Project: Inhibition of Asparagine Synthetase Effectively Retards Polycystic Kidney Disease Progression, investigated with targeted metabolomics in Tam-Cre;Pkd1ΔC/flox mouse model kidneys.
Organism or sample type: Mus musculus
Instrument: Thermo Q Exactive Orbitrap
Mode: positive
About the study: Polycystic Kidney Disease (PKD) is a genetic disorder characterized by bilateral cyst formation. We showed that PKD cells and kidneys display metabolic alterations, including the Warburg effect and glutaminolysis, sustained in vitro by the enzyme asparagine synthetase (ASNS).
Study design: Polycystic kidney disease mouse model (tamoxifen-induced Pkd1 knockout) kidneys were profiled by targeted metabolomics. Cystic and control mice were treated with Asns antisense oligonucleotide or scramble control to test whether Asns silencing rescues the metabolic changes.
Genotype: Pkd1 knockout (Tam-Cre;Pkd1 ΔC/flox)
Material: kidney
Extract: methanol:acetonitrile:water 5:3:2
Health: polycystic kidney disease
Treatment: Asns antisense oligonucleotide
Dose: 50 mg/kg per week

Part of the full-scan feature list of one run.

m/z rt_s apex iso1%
113.528 235 2.0e5 -
160.970 235 2.0e5 -
94.547 235 1.7e5 -
273.892 235 1.6e5 -
270.887 235 1.3e5 -
102.509 235 1.2e5 -
99.514 236 6.7e5 -
301.887 236 2.4e5 -
117.523 236 1.0e5 -
200.000 236 7.7e5 -
326.920 236 6.1e5 -
117.530 236 5.6e5 -
247.943 236 3.0e5 -
289.157 236 2.9e5 -
197.001 236 2.7e5 -
147.971 236 2.0e5 -
177.980 236 1.8e5 -
118.029 236 1.4e5 -
183.986 236 1.3e6 -
200.996 236 1.2e6 -
90.005 236 1.2e6 -
163.991 236 9.6e5 -
142.959 236 5.6e5 -
98.016 236 5.2e5 -
169.006 236 4.3e5 -
246.862 236 3.5e5 -
96.961 236 2.7e5 -
119.517 236 2.3e5 -
69.495 236 2.1e5 -
114.961 236 1.8e5 -
505.749 236 1.4e5 -
104.522 236 1.4e5 -
115.964 237 1.4e6 -
87.004 237 1.2e6 -
201.991 237 5.2e5 -
359.819 237 3.0e5 -
74.060 237 2.3e5 -
173.001 237 2.1e5 -
140.981 237 2.0e5 -
327.918 237 1.9e5 -
234.459 237 1.9e5 -
139.963 237 1.5e6 -
99.011 237 1.4e6 -
81.521 237 1.1e6 -
285.893 237 9.0e5 -
107.020 237 8.1e5 -
139.041 237 5.7e5 -
67.996 237 2.5e5 -
193.989 237 2.5e5 -
89.003 237 2.2e5 -
160.964 237 2.2e5 -
158.993 237 2.1e5 -
166.004 237 2.0e5 -
137.988 237 6.4e5 -
213.946 237 4.7e5 -
300.920 237 3.8e5 -
91.009 237 3.7e5 -
108.518 237 2.9e5 -
138.980 237 2.6e5 -
247.468 237 2.6e5 -
337.595 237 1.5e5 -
156.994 237 1.4e5 -
98.014 237 1.1e6 -
97.969 237 4.0e5 -
163.984 237 3.5e5 -
193.504 237 2.5e5 -
939.777 237 2.4e5 -
288.890 237 2.2e5 -
152.489 237 1.9e5 -
318.792 237 1.4e5 -
287.633 238 1.0e6 26
119.523 238 6.3e5 -
98.016 238 5.7e5 -
125.964 238 4.3e5 -
183.982 238 4.2e5 -
129.979 238 3.7e5 -
188.000 238 3.6e5 -
108.015 238 3.6e5 -
191.001 238 3.4e5 -
249.593 238 2.1e5 -
441.189 238 1.9e5 -
78.500 238 1.7e5 -
196.997 238 1.7e5 -
364.798 238 1.7e5 -
202.509 238 9.8e4 -
138.480 238 1.0e6 -
161.494 238 4.9e5 -
157.974 238 4.5e5 -
184.485 238 4.3e5 -
182.980 238 4.1e5 -
154.986 238 3.3e5 -
127.979 238 3.2e5 -
288.893 238 3.1e5 -
329.919 238 2.9e5 -
132.978 238 2.5e5 -
252.401 238 2.0e5 -
199.949 238 1.9e5 -
221.994 238 1.9e5 -
113.519 238 1.9e5 -
291.885 238 1.7e5 -
464.722 238 1.4e5 -
111.018 238 1.3e5 -
208.021 238 1.2e5 -
119.536 238 1.2e5 -
520.340 238 4.0e5 -
107.518 238 3.9e5 -
303.904 238 2.7e5 -
115.527 238 2.5e5 -
272.914 238 2.3e5 -
172.991 238 2.3e5 -
169.658 238 1.8e5 -
113.528 238 1.8e5 -
109.516 238 1.7e5 -
290.913 238 1.6e5 -
174.957 238 1.3e5 -
251.929 238 1.2e5 -
143.963 238 1.1e5 -
195.101 238 9.2e4 -
96.515 238 4.0e5 -
235.973 238 2.5e5 -
96.011 238 2.2e5 -
83.536 238 1.6e5 -
124.978 238 1.4e5 -
157.006 238 1.4e5 -
118.016 238 1.3e5 -
158.003 239 1.2e6 -
109.524 239 7.4e5 -
426.218 239 2.5e5 -
154.986 239 2.1e5 -
101.012 239 1.8e5 -
137.483 239 1.6e5 -
105.517 239 1.4e5 -
108.962 239 1.1e5 -
181.996 239 4.3e5 33
182.991 239 3.4e5 -
271.916 239 2.8e5 -
89.003 239 1.6e5 -
130.979 239 1.1e5 -
165.994 239 1.1e5 -
329.919 239 2.1e5 -
133.530 239 1.7e5 -
160.984 239 1.6e5 -
93.004 240 1.7e5 -
129.524 240 1.6e5 -
264.873 240 1.4e5 -
521.343 240 1.4e5 -
78.999 240 1.1e5 -
143.997 240 1.4e5 -
158.961 240 1.2e6 -
411.021 240 2.0e5 -
255.939 240 9.0e4 -
312.943 240 8.0e4 -
77.001 241 1.6e5 -
305.998 241 1.5e5 -
78.501 241 1.4e5 -
235.960 241 1.0e5 -
167.013 241 4.5e5 -
123.964 241 8.3e4 -
182.990 241 1.6e5 -
154.995 241 1.6e5 -
224.465 241 1.4e5 -
153.959 241 7.6e4 -
238.463 241 1.1e5 -
106.022 241 9.5e4 -
102.128 242 1.2e5 -
234.956 242 7.7e4 -
191.962 242 1.1e5 -
119.957 242 8.5e4 -
199.975 242 1.9e5 -
91.028 242 1.2e5 -
437.980 242 1.0e5 -
90.507 243 1.3e6 -
171.993 243 5.3e5 -
131.035 243 1.5e5 -
200.991 243 7.6e4 -
89.003 243 9.3e4 -
69.495 243 9.0e4 -
99.015 243 8.3e4 -
234.460 243 8.1e4 -
261.465 243 7.8e4 -
187.959 243 7.7e4 -
145.990 243 6.9e4 -
115.964 243 8.9e5 -
72.937 243 1.5e5 -
92.504 243 9.3e4 -
226.012 243 5.6e4 -
113.029 243 1.7e5 -
99.015 243 8.6e4 -
420.042 243 8.1e4 -
104.522 243 7.7e4 -
115.039 243 6.5e4 -
159.006 243 6.4e4 -
199.975 244 1.5e5 -
174.957 244 9.3e4 -
280.915 244 8.3e4 -
68.489 244 6.3e4 -
145.035 244 5.9e4 -
119.029 244 3.0e5 -
126.055 244 6.9e4 -
411.522 244 6.3e4 -
101.020 244 5.7e4 -
113.029 244 1.6e5 -
173.030 244 8.1e4 -
92.014 244 7.8e4 -
68.993 245 1.2e6 -
363.790 245 6.0e4 -
184.986 245 1.2e6 -
83.061 245 3.4e5 -
90.507 245 1.1e6 -
156.976 245 1.5e5 -
119.536 245 7.9e4 -
130.979 245 6.9e4 -
112.528 245 1.5e6 -
156.991 245 7.3e5 -
172.996 245 7.3e4 -
120.025 245 6.7e4 -
170.469 245 6.6e4 -
98.016 246 1.7e5 -
89.003 246 1.0e5 -
276.897 246 3.3e5 -
107.020 246 2.7e5 -
404.816 246 1.2e5 -
182.991 246 9.5e4 -
154.995 246 8.9e4 -
96.011 246 8.4e4 -
120.526 246 7.6e4 -
119.086 246 4.0e5 -
147.970 246 3.1e5 -
207.018 246 1.6e5 -
113.029 246 1.4e5 -
258.886 246 9.5e4 -
154.979 246 6.9e4 -
370.355 246 6.4e4 -
288.893 246 5.8e4 -
144.982 247 1.2e6 -
156.991 247 6.7e5 -
217.998 247 1.1e5 -
93.004 247 6.7e4 -
182.980 247 7.9e4 -
72.937 247 6.7e4 -
111.985 247 6.4e4 -
302.896 247 5.8e4 -
169.998 247 1.0e5 -
131.023 247 7.1e4 -
189.008 247 6.4e4 -
304.892 248 4.1e5 -
227.983 248 2.4e5 -
182.980 248 9.3e4 -
168.484 248 8.5e4 -
119.517 248 6.7e4 -
77.999 248 1.3e6 -
68.993 248 1.1e6 -
109.524 248 2.0e5 -
294.863 248 1.2e5 -
69.994 248 5.6e4 -
110.017 248 1.7e5 -
187.959 248 7.5e4 -
112.021 248 6.1e4 -
104.542 248 7.0e4 -
306.892 248 6.4e4 -
171.993 249 1.3e6 -
190.993 249 9.4e4 -
90.526 249 1.5e6 -
98.016 249 1.5e5 -
113.029 249 1.2e5 -
200.991 249 1.0e5 -
214.004 249 7.1e4 -
131.035 249 6.5e4 -
201.008 249 7.2e4 -
186.956 250 1.5e6 5
184.986 250 9.5e5 -
84.056 250 7.9e4 -
101.012 250 7.2e4 -
155.987 250 8.3e4 -
78.501 250 6.1e4 -
89.011 250 8.7e4 -
112.528 250 1.0e6 -
193.989 251 6.1e4 -
102.509 251 5.6e4 -
197.992 251 1.2e5 -
182.990 251 6.8e4 -
172.956 251 7.3e5 -
92.522 251 6.6e4 -
77.999 251 1.1e6 -
112.528 251 9.3e5 -
107.020 251 2.2e5 -
113.029 251 1.3e5 -
117.027 251 8.0e4 -
115.017 251 5.8e4 -
138.980 251 5.8e4 -
90.507 252 9.2e5 -
106.520 252 6.1e4 -
91.009 252 6.7e4 -
171.993 253 1.2e6 -
100.510 253 1.0e6 -
112.528 253 1.0e6 -
162.998 253 1.3e5 -
117.028 253 8.3e4 -
101.012 253 7.2e4 -
155.987 253 5.5e4 -
102.034 253 1.2e6 -
90.507 254 6.8e5 -
77.999 254 8.5e5 -
98.016 254 9.0e4 -
82.022 255 6.3e4 -
112.528 256 8.0e5 -
184.986 256 6.1e5 -
77.999 257 7.3e5 -
118.528 257 1.0e6 -
172.996 257 7.3e4 -
90.507 257 6.2e5 -
119.029 257 1.4e5 -
101.012 257 6.2e4 -
98.014 258 1.5e5 -
117.028 258 5.5e4 -
102.034 258 8.5e5 -
119.029 258 8.3e4 -
90.507 259 5.7e5 -
68.993 259 4.8e5 -
98.016 259 9.1e4 -
181.996 259 7.5e4 -
112.519 259 1.3e5 -
107.020 260 1.1e5 -
117.028 260 6.1e4 -
81.521 261 5.9e5 -
184.986 261 5.2e5 -
156.991 261 2.9e5 -
115.964 261 4.0e5 -
112.528 261 5.3e5 -
181.996 261 7.0e4 -
119.029 262 7.9e4 -
186.956 262 1.1e6 -
77.999 262 4.6e5 -
102.034 263 6.1e5 -
68.993 263 3.0e5 -
115.964 264 3.1e5 -
149.956 264 2.1e5 -
181.996 264 6.1e4 -
112.520 265 1.0e5 -
186.956 266 1.3e6 -
116.962 266 6.2e4 -
98.510 267 1.1e5 -
112.519 269 7.0e4 -
119.029 270 5.6e4 -
112.520 271 6.9e4 -
202.078 272 8.2e5 -
186.956 275 1.3e6 -
186.956 282 1.3e6 -
99.014 284 5.1e5 -
99.014 287 4.4e5 -
202.078 290 7.9e5 -
98.514 293 8.1e4 -
158.964 295 8.5e4 -
